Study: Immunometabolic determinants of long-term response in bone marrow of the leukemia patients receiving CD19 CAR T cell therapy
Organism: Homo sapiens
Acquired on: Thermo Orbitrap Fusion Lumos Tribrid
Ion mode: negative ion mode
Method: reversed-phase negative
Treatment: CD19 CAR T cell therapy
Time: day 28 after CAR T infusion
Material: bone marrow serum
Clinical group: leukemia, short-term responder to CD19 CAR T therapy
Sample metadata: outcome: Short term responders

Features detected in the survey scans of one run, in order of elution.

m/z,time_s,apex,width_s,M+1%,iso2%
878.9449,59,3.1e5,3,-,-
910.8155,59,1.5e6,3,48,-
630.8807,59,1.5e6,4,-,-
937.3242,59,1.4e6,3,101,-
1174.7781,59,1.3e6,3,-,-
1148.7713,59,1.2e6,3,27,-
706.8537,59,1.0e6,4,-,-
1073.2995,59,9.7e5,3,84,-
1115.4605,59,9.5e5,2,-,-
623.3938,59,9.0e5,4,65,-
1114.7782,59,8.2e5,3,66,-
1087.4728,59,8.0e5,3,-,-
824.9735,59,7.7e5,5,-,-
1141.2872,59,7.3e5,2,78,-
1160.7839,59,6.9e5,2,-,-
264.9343,59,6.8e5,5,-,-
314.9328,59,6.4e5,5,-,-
1138.1224,59,6.3e5,3,-,-
1087.8070,59,5.9e5,3,-,-
809.3361,59,5.4e5,3,-,-
960.9481,59,5.3e5,3,-,-
1310.7540,59,5.1e5,2,-,-
1209.2741,59,4.9e5,2,-,-
1133.1326,59,4.8e5,2,-,-
945.3114,59,4.2e5,3,-,-
1404.7466,59,4.1e5,2,-,-
103.2046,59,3.6e5,3,-,-
665.3748,60,1.1e6,3,59,-
620.8471,60,9.7e5,4,-,-
410.7422,62,1.4e6,2,-,-
338.7854,62,1.2e6,2,-,-
334.7920,62,1.1e6,2,-,-
352.7834,62,1.0e6,5,-,-
234.8690,62,9.0e5,9,-,-
294.8247,62,7.1e5,5,-,-
170.8471,63,1.5e6,2,-,-
168.8501,63,1.2e6,2,-,-
181.9662,63,1.0e6,2,-,-
260.9985,63,5.4e5,3,-,-
128.0354,63,1.2e6,3,-,-
283.9452,63,1.0e6,2,-,-
227.9837,63,8.5e5,2,-,-
168.0280,63,8.2e5,2,-,-
206.0016,63,8.1e5,2,-,-
285.9423,63,6.8e5,2,-,-
158.8469,63,6.7e5,4,-,-
401.8599,63,6.1e5,2,-,-
108.9020,63,5.3e5,5,-,-
286.0603,63,4.2e5,3,-,-
195.8025,63,3.1e5,5,-,-
461.8158,63,2.8e5,2,-,-
403.8572,63,2.7e5,2,-,-
344.0192,63,2.7e5,2,-,-
193.0357,63,2.5e5,5,-,-
199.7937,63,2.5e5,5,-,-
457.8218,63,2.4e5,2,-,-
183.8352,63,2.1e5,3,-,-
303.9214,64,1.1e6,3,-,-
174.0886,64,9.4e5,3,-,-
131.0827,64,8.5e5,3,-,-
181.8388,64,7.9e5,9,-,-
196.0748,64,7.6e5,2,-,-
339.8981,64,7.4e5,3,-,-
305.9184,64,6.9e5,3,-,-
332.9475,64,6.5e5,3,-,-
343.9012,64,6.5e5,2,-,-
330.9505,64,6.2e5,3,-,-
341.8948,64,5.9e5,2,-,-
341.9042,64,5.7e5,2,-,-
127.8703,64,5.5e5,3,-,-
197.8165,64,5.2e5,4,-,-
257.8114,64,4.2e5,2,-,-
399.8629,64,4.2e5,2,-,-
195.8198,64,4.1e5,5,-,-
259.8083,64,4.0e5,2,-,-
272.9916,64,3.7e5,3,-,-
459.8186,64,3.6e5,2,-,-
232.0472,64,3.4e5,2,-,-
166.8334,64,3.3e5,3,-,-
274.9886,64,2.9e5,3,-,-
517.7773,64,2.7e5,2,-,-
287.9870,64,2.6e5,2,-,-
199.8135,64,2.5e5,4,-,-
221.8346,64,2.4e5,3,-,-
345.8982,64,2.2e5,2,-,-
688.8850,64,2.2e5,2,-,-
686.8878,64,2.1e5,2,-,-
564.7818,64,2.1e5,3,-,-
292.0726,64,1.1e6,3,-,-
197.8184,64,4.9e5,9,-,-
195.8220,64,4.3e5,8,-,-
294.0696,64,2.8e5,3,-,-
217.0172,64,2.8e5,3,-,-
199.8154,64,2.4e5,7,-,-
467.9458,64,2.4e5,3,-,-
409.9871,64,2.3e5,2,-,-
225.0619,64,2.2e5,4,-,-
407.9901,64,2.2e5,2,-,-
350.0312,64,2.0e5,2,-,-
195.0516,65,9.3e5,4,-,-
277.0331,65,8.3e5,3,9,-
219.8666,65,6.7e5,4,-,-
221.8637,65,6.1e5,4,-,-
217.0475,65,2.8e5,3,-,-
146.8669,65,2.4e5,9,-,-
334.9922,65,2.4e5,4,-,-
223.8608,65,2.3e5,3,-,-
213.0178,65,2.3e5,2,-,-
144.8699,65,2.3e5,9,-,-
212.8872,65,1.3e6,9,-,-
307.1152,65,6.9e5,3,-,-
165.0406,65,6.3e5,3,-,-
199.9692,65,5.8e5,11,-,-
236.8661,65,5.3e5,9,-,-
365.0737,65,4.6e5,3,-,-
274.8398,65,3.5e5,7,-,-
250.0935,65,3.3e5,2,-,-
159.8789,65,3.1e5,9,-,-
334.8434,65,2.5e5,6,-,-
308.0523,65,2.2e5,3,-,-
132.9004,66,1.2e6,7,-,-
137.8920,66,9.2e5,5,-,-
216.9286,66,5.7e5,7,-,-
136.9177,66,4.9e5,9,-,-
274.8874,66,4.5e5,7,-,-
198.9179,66,3.4e5,7,-,-
112.9857,67,9.3e5,4,-,-
262.1047,67,5.7e5,3,-,-
495.0010,67,5.6e5,3,-,-
493.0038,67,5.0e5,3,-,-
194.9472,67,3.0e5,7,-,-
176.9362,67,2.9e5,7,-,-
555.0037,67,2.7e5,3,-,-
132.9465,67,1.4e6,9,-,-
435.0452,67,1.2e6,3,14,64
439.0868,67,1.0e6,3,11,-
116.9286,67,9.9e5,6,-,-
192.9891,67,6.0e5,3,-,-
497.0454,67,4.1e5,3,-,-
552.9596,67,2.7e5,3,-,-
392.8021,67,2.3e5,7,-,-
332.8463,68,3.8e5,7,-,-
239.7609,68,2.5e5,5,-,-
156.8957,68,2.3e5,10,-,-
196.8117,68,1.3e6,9,-,-
274.1048,68,8.5e5,3,-,-
203.7992,68,6.5e5,9,-,-
127.8704,68,6.3e5,5,-,-
163.8472,68,6.2e5,9,-,-
159.8603,68,5.2e5,9,-,-
296.0870,68,4.8e5,3,-,-
241.7584,68,4.5e5,6,-,-
243.7555,68,3.1e5,5,-,-
160.0619,69,2.6e5,3,-,-
601.1403,69,9.6e5,4,22,-
125.8733,69,8.7e5,9,-,-
655.0576,69,7.9e5,3,22,105
161.8501,69,6.5e5,9,-,-
659.0993,69,4.7e5,3,23,-
715.0136,69,3.8e5,3,27,47
203.8444,69,3.1e5,9,-,-
215.8687,69,3.1e5,4,-,-
713.0163,69,3.0e5,3,-,-
211.8312,69,2.3e5,8,-,-
157.8632,70,9.9e5,10,-,-
209.8087,70,5.2e5,5,-,-
207.8117,70,4.0e5,5,-,-
162.9782,70,3.8e5,2,-,-
154.8988,70,3.7e5,9,-,-
601.0943,70,3.6e5,3,23,-
211.8058,70,2.9e5,4,-,-
659.0528,70,2.8e5,3,-,-
717.0577,70,2.7e5,3,-,-
347.0756,70,2.5e5,3,-,-
719.0556,70,2.3e5,3,-,-
165.8442,70,2.1e5,8,-,-
217.8658,70,2.1e5,4,-,-
207.0044,70,2.0e5,2,-,-
432.9521,71,1.1e6,3,-,-
112.9856,71,1.0e6,3,-,-
105.0194,71,6.0e5,3,-,-
196.8430,71,4.8e5,2,-,-
490.9111,71,4.5e5,2,-,-
434.9490,71,4.5e5,4,-,-
519.8686,71,3.5e5,2,-,-
517.8716,71,3.5e5,2,-,-
492.9082,71,3.0e5,2,-,-
494.9524,71,2.9e5,2,-,-
191.0563,71,1.4e6,3,-,-
414.9884,71,1.2e6,2,-,-
455.0067,71,1.2e6,2,-,-
410.9700,71,1.1e6,3,-,-
459.9129,71,1.0e6,3,-,-
463.9542,71,8.3e5,2,-,-
515.0638,71,7.7e5,2,-,-
461.9102,71,6.5e5,3,-,-
176.8369,71,5.6e5,5,-,-
177.0406,71,4.5e5,5,-,-
432.9777,71,4.0e5,2,-,-
439.9280,71,3.8e5,6,-,-
154.8690,71,3.8e5,6,-,-
375.9951,71,3.7e5,3,-,-
308.0992,71,3.7e5,7,-,-
472.9700,71,3.5e5,2,-,-
521.9130,71,3.3e5,2,-,-
454.9596,71,2.7e5,2,-,-
373.9967,71,2.6e5,2,-,-
125.0179,71,2.6e5,2,-,-
179.0561,72,1.4e6,4,-,-
817.2350,72,7.4e5,2,33,-
747.0965,72,6.1e5,7,26,-
795.2526,72,6.0e5,3,-,-
711.0462,72,3.8e5,6,-,-
126.9051,72,3.7e5,3,-,-
132.0303,72,3.1e5,7,-,-
337.0525,72,2.7e5,4,-,-
178.2953,72,5.8e5,3,-,-
100.9336,72,4.7e5,3,-,-
209.0303,72,4.0e5,3,-,-
197.0222,72,3.9e5,3,-,-
296.4917,72,2.5e5,12,-,-
285.8207,72,2.4e5,4,-,-
379.9718,72,2.4e5,7,-,-
349.0421,72,2.3e5,4,-,-
189.0882,72,2.2e5,9,-,-
225.0857,73,1.5e6,9,8,-
159.1139,73,1.5e6,12,7,-
643.1104,73,1.4e6,4,23,-
703.1330,73,1.2e6,3,31,-
725.1148,73,1.0e6,7,24,-
672.0629,73,9.8e5,6,25,35
157.0983,73,8.5e5,2,-,-
115.9207,73,6.9e5,3,-,-
665.0923,73,6.7e5,6,32,-
187.0724,73,5.4e5,4,-,-
178.2981,73,4.5e5,7,-,-
1211.3187,73,4.3e5,2,-,-
256.9907,73,4.2e5,4,-,-
165.0405,73,4.1e5,3,-,-
144.9235,73,4.1e5,10,-,-
1233.2999,73,4.1e5,3,52,-
935.1990,73,3.5e5,3,-,-
171.0776,73,2.7e5,3,-,-
1017.2059,73,2.6e5,3,-,-
229.0830,73,2.6e5,3,-,-
1264.2299,73,2.4e5,2,-,-
211.0700,73,2.3e5,5,-,-
143.0826,73,2.3e5,12,-,-
185.0931,73,2.2e5,5,-,-
963.1933,73,1.0e6,4,40,-
201.0881,73,3.6e5,3,-,-
138.8901,73,3.4e5,5,-,-
957.1820,73,2.6e5,3,54,-
985.1754,74,6.7e5,2,34,-
371.0239,74,6.4e5,5,-,-
994.1235,74,4.9e5,10,41,-
547.1508,74,4.5e5,12,-,-
434.9727,74,3.0e5,9,-,-
156.8659,74,2.9e5,7,-,-
1007.1575,74,2.8e5,4,-,-
368.9847,74,2.8e5,6,-,-
709.0553,74,2.3e5,4,-,-
414.9884,75,1.1e6,3,-,-
459.9127,75,8.6e5,2,-,-
693.0842,75,7.6e5,3,29,-
702.0320,75,6.6e5,3,34,-
437.9304,75,5.8e5,2,-,-
255.0598,75,5.6e5,5,-,-
124.9914,75,5.0e5,2,-,-
450.9649,75,4.3e5,5,-,-
569.1321,75,3.6e5,4,-,-
687.0737,75,3.2e5,6,30,-
152.8837,75,3.2e5,2,-,-
452.9623,75,2.8e5,6,-,-
417.0826,75,2.3e5,5,-,-
399.9580,75,2.3e5,6,-,-
374.9787,75,1.3e6,3,-,-
170.8333,75,9.4e5,2,-,-
376.9757,75,6.8e5,3,-,-
168.8363,75,6.3e5,2,-,-
172.8305,75,5.3e5,2,-,-
378.9744,75,4.8e5,2,-,-
632.2051,75,4.2e5,5,-,-
691.0496,75,3.5e5,3,-,-
693.0485,75,3.0e5,2,-,-
671.0625,76,8.1e5,5,-,-
959.1609,76,5.4e5,5,-,-
111.0200,76,4.3e5,4,-,-
747.0492,76,4.2e5,5,-,-
290.0890,76,4.0e5,3,-,-
126.9050,76,3.9e5,2,-,-
699.9972,76,3.8e5,2,-,-
961.1555,76,3.6e5,6,65,-
981.1421,76,3.0e5,2,-,-
769.0325,76,2.5e5,10,-,-
701.9971,76,2.4e5,6,-,-
207.0509,76,2.3e5,6,-,-
983.1398,76,2.1e5,5,-,-
340.0006,76,1.5e6,13,20,-
756.0440,76,6.6e5,10,27,-
994.0751,76,5.8e5,11,-,-
499.0947,76,4.1e5,4,-,-
579.1431,76,3.9e5,3,-,-
121.0445,76,2.9e5,18,-,-
939.1706,76,2.9e5,9,-,-
147.0299,76,2.8e5,6,-,-
521.0772,76,2.4e5,4,-,-
1016.0576,76,2.1e5,15,-,-
972.1403,77,1.3e6,10,38,-
963.1460,77,1.2e6,9,40,19
119.0349,77,1.0e6,2,-,-
639.0941,77,9.8e5,8,-,-
412.9910,77,9.3e5,10,25,-
477.1130,77,7.4e5,4,-,-
710.9794,77,6.7e5,11,-,-
132.9235,77,6.2e5,9,-,-
343.9756,77,6.2e5,14,-,-
316.0449,77,5.6e5,8,-,-
634.0909,77,5.2e5,8,37,-
690.0018,77,5.0e5,10,-,-
291.0417,77,4.0e5,3,-,-
292.0663,77,3.7e5,2,-,-
390.0538,77,3.4e5,8,-,-
997.1488,77,2.7e5,6,-,-
674.0377,77,2.7e5,7,-,-
284.9481,77,2.4e5,3,-,-
660.0438,77,2.4e5,8,-,-
654.0742,77,2.3e5,10,-,-
919.1829,77,2.2e5,7,-,-
133.0141,78,1.4e6,2,-,-
656.0733,78,6.2e5,11,-,-
705.0608,78,5.9e5,15,-,-
389.0142,78,5.6e5,9,-,-
477.0766,78,4.7e5,6,-,-
607.1328,78,4.2e5,7,31,-
641.0909,78,3.6e5,9,-,-
985.1291,78,2.6e5,14,47,-
145.0982,78,2.3e5,12,-,-
1003.0710,78,4.5e5,7,53,34
151.0709,78,4.5e5,17,-,-
115.0036,78,3.9e5,2,-,-
256.0152,78,3.8e5,15,-,-
659.1018,78,2.4e5,5,-,-
291.0366,78,2.4e5,5,-,-
913.2144,78,2.3e5,6,-,-
682.0835,78,2.3e5,6,-,-
459.0666,78,2.3e5,7,-,-
632.0921,78,2.2e5,7,-,-
414.9633,78,2.2e5,15,-,-
173.0091,79,1.2e6,4,-,-
111.0087,79,3.7e5,3,-,-
975.1632,79,2.8e5,6,-,-
411.0318,79,5.7e5,9,-,-
415.9639,79,3.8e5,10,-,-
416.9630,79,3.7e5,11,-,-
660.1023,79,2.8e5,6,-,-
681.0839,79,2.7e5,5,-,-
940.1687,79,2.5e5,9,-,-
706.0628,79,2.2e5,5,-,-
711.9830,79,2.1e5,10,-,-
227.9839,79,2.0e5,14,-,-
418.9635,80,4.6e5,10,-,-
505.0927,80,2.2e5,3,-,-
135.8948,80,6.6e5,6,-,-
578.0795,80,2.9e5,12,-,-
687.0017,80,2.3e5,10,-,-
691.0038,80,2.1e5,9,-,-
344.0145,81,4.0e5,10,-,-
995.0779,81,3.8e5,10,-,-
640.0956,81,3.1e5,9,-,-
292.1050,81,2.7e5,4,-,-
583.1016,81,2.2e5,10,-,-
261.0726,82,2.6e5,13,-,-
863.2442,82,2.3e5,2,-,-
420.9652,82,2.1e5,10,-,-
348.9984,82,7.6e5,9,-,-
175.0724,82,3.7e5,11,-,-
301.0078,82,2.9e5,15,-,-
146.0459,83,1.1e6,3,-,-
233.0780,83,1.1e6,17,-,-
348.0011,83,7.5e5,5,-,-
124.1219,83,5.7e5,4,-,-
329.0301,83,5.7e5,10,-,-
366.9846,83,2.7e5,7,-,-
417.9646,83,2.3e5,14,-,-
459.1337,83,2.0e5,3,-,-
195.0448,83,1.0e6,14,-,-
689.0656,83,8.9e5,7,31,-
368.9842,83,3.8e5,9,-,-
606.0750,83,2.9e5,5,-,-
452.0793,84,7.9e5,3,22,-
651.0742,84,6.0e5,12,-,-
698.0125,84,5.1e5,6,-,-
443.9206,84,3.4e5,13,-,-
336.0081,84,1.3e6,13,15,-
985.0803,84,4.2e5,6,62,31
569.0855,84,4.1e5,7,32,-
144.9674,84,3.9e5,4,-,-
673.2316,84,3.2e5,3,-,-
367.9975,84,2.5e5,8,-,-
